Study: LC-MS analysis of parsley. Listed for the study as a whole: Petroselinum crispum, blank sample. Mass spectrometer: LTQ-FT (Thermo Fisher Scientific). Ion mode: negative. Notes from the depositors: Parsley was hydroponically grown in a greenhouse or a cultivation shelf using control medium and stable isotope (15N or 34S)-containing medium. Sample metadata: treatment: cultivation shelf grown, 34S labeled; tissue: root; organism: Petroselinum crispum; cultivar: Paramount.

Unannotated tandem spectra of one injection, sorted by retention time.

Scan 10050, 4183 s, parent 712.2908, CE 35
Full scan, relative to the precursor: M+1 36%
     Ion m/z    INTENSITY
    238.9737           27
    252.0720           22
    254.1059          132
    272.0848           82
    287.1644           25
    290.0594          128
    304.1696           95
    308.0703          859
    318.0233           57
    326.3107           78
    338.2133           26
    344.0701           43
    350.1797           43
    354.2468           31
    360.1025           26
    362.2542          293
    372.1951           32
    378.1837           61
    380.2603          157
    390.1896           66
    392.1364           33
    398.1307           23
    408.2448          101
    434.1640           46
    452.2094          464
    454.2288           24
    470.2280          999
    549.6022           67
    550.3280           83
    561.4734           25
    568.2889           74
    578.3360           41
    604.2730           47
    622.4000          191
    668.4962           53
    694.2932          124

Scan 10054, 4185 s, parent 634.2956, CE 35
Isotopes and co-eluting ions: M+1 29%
     Ion m/z    INTENSITY
    179.1040           14
    210.1576           50
    254.0750          232
    255.1179           18
    272.1226          999
    273.1107           92
    308.1427           20
    361.2649          146
    362.2935           24
    505.1870           28
    616.1791           17

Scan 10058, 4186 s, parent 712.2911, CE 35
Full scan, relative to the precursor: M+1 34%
     Ion m/z    INTENSITY
    252.1487           18
    254.2060          116
    272.1670           25
    288.1939           30
    290.1488          121
    306.2010           44
    308.1342          628
    318.1160           18
    325.9385           37
    354.2401           37
    360.1898           19
    362.1425          229
    372.2774           22
    378.1659           50
    380.2681          166
    390.2518           87
    392.2690           20
    398.3773           25
    408.2929          136
    416.3010           40
    434.2155           92
    452.1997          273
    456.4970           22
    459.4120           22
    470.2486          999
    504.0089           48
    517.3767           21
    518.2859           23
    546.3166           20
    548.2448           30
    550.3907          197
    568.4716           26
    622.2582           85
    668.3546          128
    694.0273           57
    694.6491           65

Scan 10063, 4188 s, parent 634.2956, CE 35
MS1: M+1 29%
     Ion m/z    INTENSITY
    179.2168           25
    180.0556           40
    210.1728           66
    211.1121           81
    254.0361          262
    255.0639          224
    256.0814          116
    256.8429           11
    272.1450          999
    273.1181          976
    274.1660          421
    308.0656           21
    309.0922           27
    310.1193           11
    361.2852          124
    362.2861          132
    363.2869          189
    492.2898           13
    506.3580           20
    507.2955           13
    590.5081           11
    617.8929           30

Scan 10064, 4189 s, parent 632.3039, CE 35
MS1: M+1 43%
     Ion m/z    INTENSITY
    178.9996           20
    193.2234           14
    210.1268          105
    254.0076          188
    272.1718          999
    359.2464          172
    447.2255           20
    482.4382           12
    503.2355           22
    535.5560           11
    588.2176           31
    590.4145           26
    613.3143           21
    614.1666           47

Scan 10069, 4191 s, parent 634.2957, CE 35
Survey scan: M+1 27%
     Ion m/z    INTENSITY
    179.1490           23
    180.1129           13
    210.2421           46
    211.2374           14
    254.0354          200
    255.1142          135
    256.2446           31
    272.1393          999
    273.1053          611
    274.1521          214
    308.1996           18
    309.1942           16
    361.3113           76
    362.2997          142
    363.2302           34
    505.2303           10
    506.2112           25
    507.2363           18
    592.4297           14
    617.3251           19

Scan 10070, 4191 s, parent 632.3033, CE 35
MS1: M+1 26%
     Ion m/z    INTENSITY
    196.8752           34
    210.0303           13
    222.1748           69
    254.1984          258
    272.2880          999
    305.9576          119
    359.1957          542
    363.1016           37
    382.2664           22
    397.3615           37
    503.3085           33
    511.2174           86
    573.5597           34
    603.3550           16
    613.9291           62

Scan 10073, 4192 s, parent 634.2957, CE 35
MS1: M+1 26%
     Ion m/z    INTENSITY
    178.8236           31
    180.1340           14
    193.9653           17
    210.1793           76
    211.1002           54
    212.0515           19
    237.1955           14
    254.1224          302
    255.1866          273
    256.2332          137
    257.7704           10
    272.1075          968
    273.1218          999
    274.1730          628
    308.0604           17
    309.1898           29
    310.2271           30
    361.3223           73
    362.3336          178
    363.3800           94
    507.3266           23
    618.1220           35

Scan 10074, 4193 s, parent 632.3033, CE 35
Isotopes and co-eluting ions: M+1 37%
     Ion m/z    INTENSITY
    179.0485           25
    209.8863           22
    254.1394          238
    272.2043          999
    287.2271           21
    306.1431           36
    359.4069          260
    502.9528           39
    586.0696           24
    588.3091           16
    589.4492           20
    614.2625           30

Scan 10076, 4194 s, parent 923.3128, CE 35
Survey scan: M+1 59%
     Ion m/z    INTENSITY
    501.3077           19
    533.2949           24
    551.2159           36
    680.2888           13
    709.2593           13
    725.2697           38
    727.2446          999
    781.2662           76
    875.3455           63
    887.1577           15
    905.2809           89

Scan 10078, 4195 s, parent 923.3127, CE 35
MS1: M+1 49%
     Ion m/z    INTENSITY
    353.1581           12
    501.3082           14
    533.2355           24
    551.2001           27
    725.2392           23
    727.2862          999
    781.3439           41
    785.4733           13
    875.2440           57
    904.6391           26
    905.2858           54

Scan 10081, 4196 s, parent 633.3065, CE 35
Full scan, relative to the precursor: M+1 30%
     Ion m/z    INTENSITY
    210.1033           82
    211.0376           12
    272.1155          999
    273.1108          172
    306.0735           20
    359.3364          246
    360.4124           87
    471.2079           15
    487.2331           39
    492.9861           23
    502.1927           15
    503.3550           74
    507.4598           28
    543.6456           70
    587.2896           38
    589.3973           76
    605.2031           26
    614.1214           84
    616.3763           32

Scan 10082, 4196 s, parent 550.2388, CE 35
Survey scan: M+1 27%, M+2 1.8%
     Ion m/z    INTENSITY
    162.0214           77
    171.0589           47
    179.0385          164
    193.0532          133
    211.0440           54
    219.9035           37
    237.0848           32
    254.2251          385
    255.0638          202
    272.1057           62
    273.1200           58
    290.1086          562
    291.0667          373
    308.1181          999
    309.0833          672
    313.2222          128
    316.3403          110
    329.3175           75
    342.4019           34
    360.2629           41
    369.4216           51
    385.3373           71
    401.4390           38
    407.3743           47
    411.3608          117
    443.2859           43
    455.2597          147
    471.1614          291
    473.1653           66
    481.4792           82
    497.4654          122
    507.3400          464
    514.1020           43
    515.2162          217
    533.2912          391
    536.1624           49

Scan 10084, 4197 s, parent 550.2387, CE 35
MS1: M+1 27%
     Ion m/z    INTENSITY
    179.1610           58
    180.1765           91
    211.0845           46
    236.2253           43
    254.0708          302
    255.1134          408
    272.3158           66
    278.2871           44
    290.0780          460
    291.1859          508
    308.1241          999
    309.2238          640
    313.0199          256
    317.3666           62
    342.1372           98
    343.2995           53
    348.0528          104
    357.2456           98
    361.2425           42
    384.3204           78
    385.0578           58
    411.4691           50
    419.4568           56
    421.7392           50
    454.3681           54
    455.3268           74
    469.3804           58
    470.2344           71
    471.3202          205
    496.2615           51
    497.2570          112
    507.3456          277
    514.7485           73
    515.4610          298
    520.8162           65
    533.3437          229

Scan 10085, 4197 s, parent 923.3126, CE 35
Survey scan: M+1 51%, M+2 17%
     Ion m/z    INTENSITY
    371.2056           12
    501.4363           14
    515.4255           11
    551.3804           33
    681.3763           14
    709.2468           22
    725.2902           20
    727.2741          999
    748.4285           13
    781.2115           47
    875.3383           68
    887.1429           10
    905.0919          116
    905.7198           11

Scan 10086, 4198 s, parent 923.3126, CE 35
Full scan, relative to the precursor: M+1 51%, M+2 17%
     Ion m/z    INTENSITY
    327.2542           11
    501.1343           24
    519.3745           11
    533.1043           15
    534.2542           12
    551.3481           23
    649.3553           11
    681.2366           12
    709.4724           20
    710.4774           18
    725.4236           11
    727.2507          999
    728.2443          698
    728.9941           13
    741.2781           13
    742.5198           11
    781.3091           70
    782.2172           57
    875.2465           41
    876.2916           58
    877.3998           19
    905.1728           77
    906.2160          101

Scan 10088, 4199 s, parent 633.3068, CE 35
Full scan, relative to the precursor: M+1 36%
     Ion m/z    INTENSITY
    209.9998           92
    254.1782          338
    255.0470           19
    272.1109          999
    273.1007          255
    306.1413           39
    341.2886           35
    359.4227          165
    360.4193           13
    398.1650           46
    398.9619           25
    481.7453           21
    489.3799           21
    546.5171           22
    605.4428           28
    616.6088           15
    631.1923           12

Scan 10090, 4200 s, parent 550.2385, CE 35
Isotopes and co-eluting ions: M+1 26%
     Ion m/z    INTENSITY
    161.9281           39
    166.9974           28
    179.0423           41
    210.1199           57
    254.0851          411
    255.1552          177
    272.1098          127
    273.0818           54
    278.2435           24
    281.3063           25
    289.9856          619
    291.0853          349
    308.0809          999
    309.1235          495
    342.2143           67
    343.1078           31
    348.0836           23
    374.1163           31
    384.2074           77
    385.1738           70
    411.3712           23
    419.3428           49
    421.3788           45
    422.4073           47
    432.2742           43
    454.4056           65
    455.3398          125
    470.4434           41
    471.4123          186
    496.6680           85
    497.3954          100
    507.2986          249
    514.4090          175
    515.2802          245
    532.4029          149
    533.4003          190

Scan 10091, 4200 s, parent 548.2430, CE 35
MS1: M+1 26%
     Ion m/z    INTENSITY
    322.3400          570
    415.4396          999
    419.1592          551
    503.0339          330
    530.3106          588
    531.4781          446

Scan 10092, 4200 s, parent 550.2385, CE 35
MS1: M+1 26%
     Ion m/z    INTENSITY
    171.0272           78
    179.0374           94
    221.9999           44
    254.1882          309
    255.2327          361
    256.0919          303
    272.0903          147
    282.2545           81
    290.1848          487
    291.0913          131
    292.1894          380
    308.0753          999
    309.1358          498
    310.1534          644
    336.1844           68
    343.9230          136
    352.1170           78
    370.0085           50
    384.3661          162
    386.2786           58
    390.2155          100
    414.8739           97
    416.2971           41
    421.4346           44
    423.0600           47
    444.5316           71
    456.2499          329
    498.2919          102
    507.3078           41
    508.3422          340
    516.3356          394
    520.1014           76
    532.5184           39
    534.2598          136
    535.3290          108
    543.2925           56

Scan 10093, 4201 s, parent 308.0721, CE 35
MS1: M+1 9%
     Ion m/z    INTENSITY
    128.0046           79
    142.9598           71
    162.0890           78
    171.0820           10
    179.0673          190
    196.9961           12
    210.1789           55
    215.0182           13
    242.1284           14
    254.1173          908
    272.1006          999
    290.0987          728

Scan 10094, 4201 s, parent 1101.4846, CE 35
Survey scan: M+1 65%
     Ion m/z    INTENSITY
    532.7758           85
    551.3762           20
    701.5485           62
    722.9913           60
    727.2247          260
    781.3012          148
    859.4869           33
    875.4797           35
    887.3461          280
    893.4578           40
    902.9689           83
    905.5160          104
    907.4218          234
    965.3578           37
   1053.3364          146
   1057.3763          241
   1070.9957          554
   1071.7655           31
   1083.2881          999
   1083.9371           24

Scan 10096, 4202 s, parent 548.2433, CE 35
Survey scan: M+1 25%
     Ion m/z    INTENSITY
    305.9702          297
    501.9875          699
    504.3250          999
    529.7947          675

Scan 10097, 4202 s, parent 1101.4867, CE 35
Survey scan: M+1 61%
     Ion m/z    INTENSITY
    395.4317          180
    409.1495          115
    546.2047           80
    727.5312          279
    787.7368          108
    825.3319          207
    886.8417          758
    887.5135           56
    889.3307           99
    905.7384          119
    929.1382          160
    963.1559          134
   1053.2800          286
   1055.9021           48
   1057.0591          113
   1065.0286          104
   1071.2325          999
   1083.1410          362

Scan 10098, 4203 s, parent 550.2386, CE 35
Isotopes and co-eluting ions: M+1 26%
     Ion m/z    INTENSITY
    178.8811           79
    254.0215          333
    255.0858          306
    256.1537          408
    272.2157          123
    273.0820          101
    274.1106          292
    289.9945          769
    291.0597          687
    292.0971          539
    296.3037           90
    308.1440          999
    309.1526          925
    310.2158          823
    316.1949           98
    342.2044          125
    343.4160          159
    349.1252           93
    385.2734          136
    386.2947          104
    387.3441           70
    390.2383           54
    423.3433           91
    428.2493           80
    429.3549           60
    455.1168           53
    456.1843          194
    470.4196           80
    472.3902          142
    498.3632          265
    506.3040           69
    508.3190          532
    516.3229          490
    523.6381           56
    533.7971           49
    534.3990          523

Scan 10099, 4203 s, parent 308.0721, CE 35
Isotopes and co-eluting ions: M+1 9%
     Ion m/z    INTENSITY
    128.0181           80
    142.9690           68
    146.0500           15
    161.9454          110
    171.0382           15
    179.0073          195
    197.0849           12
    210.0547           59
    215.0390           26
    233.0280           11
    242.2451           20
    254.0849          935
    272.0840          999
    290.0327          620

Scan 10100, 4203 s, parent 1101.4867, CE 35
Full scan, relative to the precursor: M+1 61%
     Ion m/z    INTENSITY
    478.3337           44
    497.3227          140
    507.2487          164
    593.1543           38
    728.4459          134
    773.4113          139
    775.2610          147
    781.4133          167
    782.6291          120
    798.3328          300
    799.7435          999
    806.4362           98
    841.3613           41
    846.3625           54
    858.8905           57
    859.7117           54
    863.1073          202
    887.4945           89
    888.3285          114
    905.2837           74
    906.4125          190
    908.4030          213
    916.5956           68
    925.0947           57
    926.1694          252
    996.2252          168
   1008.7534           69
   1040.5265          121
   1054.5190           60
   1069.7197           52
   1071.2644           92
   1071.9897          484
   1072.7522          148
   1083.1700          345
   1083.8566          457
   1084.4800          469

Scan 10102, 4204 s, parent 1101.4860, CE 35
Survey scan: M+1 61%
     Ion m/z    INTENSITY
    512.5163          129
    727.4846          683
    919.9193          248
   1053.3008          122
   1057.5210          702
   1065.6843          456
   1071.2805          122
   1083.5491          999

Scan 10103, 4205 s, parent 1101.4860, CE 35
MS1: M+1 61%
     Ion m/z    INTENSITY
    465.3657          102
    501.4350          126
    532.3481          398
    550.4859          270
    567.0748          200
    644.3101          188
    696.2214          263
    703.2712          177
    727.0575          348
    728.7422           96
    762.6121          231
    769.2174          121
    781.5314          535
    782.3408          296
    799.3050          129
    800.3212          383
    806.4309          211
    859.2676          169
    860.9834          256
    864.2881          251
    905.5852          233
    906.4174          162
    908.3036          119
    923.8138          102
    942.1681          142
    978.6577          194
   1035.4911          160
   1040.7189          294
   1057.2325          457
   1058.6428          121
   1065.6345          180
   1066.2914          141
   1071.3389          761
   1072.2019          799
   1083.3735          580
   1084.3269          999

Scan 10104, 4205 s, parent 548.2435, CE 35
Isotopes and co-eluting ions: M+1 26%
     Ion m/z    INTENSITY
    288.2453          538
    408.1843          552
    448.4283          583
    504.5280          261
    514.5331          999
    516.3253          437
    530.4534          843
